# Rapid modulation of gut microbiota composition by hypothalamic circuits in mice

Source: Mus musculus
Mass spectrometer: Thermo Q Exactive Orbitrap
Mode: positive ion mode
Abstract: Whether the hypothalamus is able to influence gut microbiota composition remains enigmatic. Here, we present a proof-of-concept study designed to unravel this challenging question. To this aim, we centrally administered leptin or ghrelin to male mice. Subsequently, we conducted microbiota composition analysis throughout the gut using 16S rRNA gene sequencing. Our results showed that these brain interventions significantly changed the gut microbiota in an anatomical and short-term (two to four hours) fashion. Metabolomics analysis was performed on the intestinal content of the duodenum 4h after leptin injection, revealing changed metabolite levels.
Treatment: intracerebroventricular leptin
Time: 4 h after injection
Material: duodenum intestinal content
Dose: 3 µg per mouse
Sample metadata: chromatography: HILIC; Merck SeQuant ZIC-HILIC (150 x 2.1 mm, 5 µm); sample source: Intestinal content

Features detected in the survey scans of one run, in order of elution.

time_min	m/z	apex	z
11.98	155.118	1.0e5	-
11.98	125.107	8.5e4	-
11.98	166.093	8.0e4	-
11.98	135.092	7.7e4	-
11.98	123.099	7.4e4	-
11.98	344.227	7.1e4	-
11.98	81.064	7.1e4	-
11.98	74.071	7.0e4	-
11.98	333.176	6.5e4	-
11.98	109.072	4.1e4	-
11.98	256.175	4.1e4	-
12.03	110.057	1.5e6	-
12.03	79.990	1.5e6	-
12.03	100.076	1.5e6	-
12.03	177.025	1.5e6	-
12.03	150.014	1.3e6	-
12.03	67.042	4.9e5	-
12.03	60.045	4.2e5	-
12.03	116.034	3.8e5	-
12.03	87.055	2.9e5	-
12.03	360.187	2.2e5	-
12.03	98.060	1.1e5	-
12.03	152.022	1.0e5	-
12.03	114.073	8.4e4	-
12.03	276.119	7.6e4	-
12.03	217.155	6.8e4	-
12.03	96.057	6.8e4	-
12.03	153.102	6.6e4	-
12.03	388.254	6.5e4	-
12.03	68.050	5.3e4	-
12.03	269.107	5.1e4	-
12.03	610.539	5.0e4	-
12.03	138.066	4.6e4	-
12.03	158.068	4.6e4	-
12.03	282.119	4.4e4	-
12.08	203.103	1.6e6	-
12.08	74.096	1.6e6	-
12.08	141.113	1.3e6	-
12.08	133.105	1.1e6	-
12.08	88.039	7.9e5	-
12.08	173.021	7.7e5	-
12.08	139.055	6.7e5	-
12.08	367.143	3.8e5	-
12.08	216.985	3.2e5	-
12.08	133.080	2.7e5	-
12.08	195.003	2.3e5	-
12.08	341.182	2.3e5	-
12.08	327.166	1.9e5	-
12.08	277.103	1.9e5	-
12.08	467.297	1.8e5	-
12.08	114.091	1.5e5	-
12.08	190.047	1.3e5	-
12.08	190.119	1.3e5	-
12.08	347.192	1.2e5	-
12.08	106.053	1.1e5	-
12.08	142.123	1.1e5	-
12.08	140.011	9.7e4	-
12.08	231.098	9.1e4	-
12.08	425.337	6.9e4	-
12.08	183.113	6.8e4	-
12.08	149.071	5.6e4	-
12.08	124.087	5.4e4	-
12.08	154.086	5.4e4	-
12.08	742.296	5.2e4	-
12.08	109.076	5.1e4	-
12.08	170.081	4.5e4	-
12.08	127.123	4.2e4	-
12.08	145.108	4.2e4	-
12.08	199.180	3.7e4	-
12.14	178.009	4.9e5	-
12.14	114.062	3.7e5	-
12.14	83.081	1.8e5	-
12.14	130.123	8.5e4	-
12.14	377.324	5.8e4	-
12.14	199.108	5.3e4	-
12.14	196.097	5.0e4	-
12.14	441.340	4.1e4	-
12.19	137.046	1.5e6	-
12.19	244.129	5.3e5	-
12.19	568.291	3.0e5	-
12.19	190.107	2.1e5	-
12.19	349.172	1.9e5	-
12.19	166.081	1.4e5	-
12.19	132.107	1.3e5	-
12.19	180.102	9.5e4	-
12.19	106.069	7.9e4	-
12.19	103.054	7.4e4	-
12.19	123.092	7.3e4	-
12.19	206.117	7.1e4	-
12.19	131.120	7.0e4	-
12.19	124.076	6.3e4	-
12.19	200.103	5.3e4	-
12.19	126.091	5.2e4	-
12.19	152.058	4.6e4	-
12.19	110.071	4.4e4	-
12.19	107.049	3.9e4	-
12.19	63.064	3.5e4	-
12.24	221.113	3.2e5	-
12.24	110.057	3.1e5	-
12.24	158.964	2.6e5	-
12.24	137.051	6.6e4	-
12.24	209.946	4.0e4	-
12.30	240.095	1.9e5	-
12.30	504.281	9.3e4	-
12.35	204.098	3.0e5	-
12.35	249.108	1.4e5	-
12.35	121.076	8.6e4	-
12.35	407.265	6.6e4	-
12.40	437.134	3.7e5	-
12.40	319.161	2.8e5	-
12.40	349.054	1.1e5	-
12.40	148.993	7.9e4	-
12.40	137.051	6.0e4	-
12.46	170.092	8.3e5	1
12.46	205.082	3.1e5	-
12.46	247.165	2.1e5	-
12.46	107.967	2.0e5	-
12.46	204.123	1.4e5	-
12.46	229.118	9.7e4	-
12.46	425.250	7.3e4	-
12.46	533.325	7.1e4	-
12.46	175.954	5.3e4	-
12.46	138.995	4.9e4	-
12.46	78.046	4.6e4	-
12.46	476.306	2.7e4	-
12.51	177.087	1.7e6	1
12.51	100.076	1.4e6	-
12.51	230.113	1.8e5	-
12.51	89.071	1.2e5	-
12.51	302.063	1.0e5	-
12.51	430.302	8.0e4	-
12.51	228.134	3.4e4	-
12.51	158.092	3.0e4	-
12.51	164.107	2.9e4	-
12.57	640.439	3.8e5	-
12.57	204.087	2.2e5	-
12.57	333.140	2.1e5	-
12.57	306.129	1.4e5	-
12.57	410.165	1.2e5	-
12.57	209.092	8.4e4	-
12.57	432.280	5.6e4	-
12.57	95.064	5.4e4	-
12.57	179.064	5.0e4	-
12.57	138.055	3.7e4	-
12.62	79.990	1.0e6	-
12.62	113.071	3.6e5	-
12.62	401.287	3.1e5	1
12.62	130.097	5.3e4	-
12.62	141.958	4.3e4	-
12.62	186.076	4.3e4	-
12.62	787.602	3.7e4	-
12.67	118.083	4.1e4	-
12.67	119.083	3.3e4	-
12.73	242.115	1.2e6	-
12.73	122.081	9.4e5	-
12.73	453.282	8.4e5	1
12.73	129.102	3.4e5	-
12.73	498.340	3.0e5	-
12.73	146.092	2.8e5	-
12.73	179.104	1.0e5	-
12.73	95.057	5.7e4	-
12.73	102.128	5.4e4	-
12.73	152.107	5.3e4	-
12.73	81.065	4.6e4	-
12.73	167.118	4.1e4	-
12.73	147.115	4.0e4	-
12.73	195.113	3.5e4	-
12.78	248.124	4.0e5	-
12.78	249.673	1.1e5	-
12.78	124.059	9.3e4	-
12.78	461.235	4.6e4	-
12.84	276.119	9.4e5	-
12.84	234.108	5.6e5	-
12.84	148.097	2.8e5	-
12.84	305.145	9.3e4	-
12.84	132.098	9.2e4	-
12.89	137.046	1.2e6	-
12.89	141.113	1.0e6	-
12.89	113.107	1.5e5	-
12.89	140.011	6.7e4	-
12.89	118.091	6.4e4	-
12.89	782.568	6.2e4	-
12.89	166.094	5.4e4	-
12.89	271.074	4.8e4	-
12.89	134.071	3.6e4	-
12.89	441.340	3.4e4	-
12.95	104.071	1.3e6	-
12.95	177.087	7.8e5	-
12.95	114.063	4.0e5	-
12.95	240.925	1.2e5	-
12.95	262.103	9.5e4	-
12.95	139.050	8.5e4	-
12.95	415.291	7.3e4	-
12.95	155.081	7.0e4	-
12.95	133.074	6.6e4	-
12.95	130.061	5.4e4	-
12.95	300.289	5.2e4	-
12.95	228.196	4.6e4	-
12.95	156.066	4.6e4	-
12.95	332.933	4.5e4	-
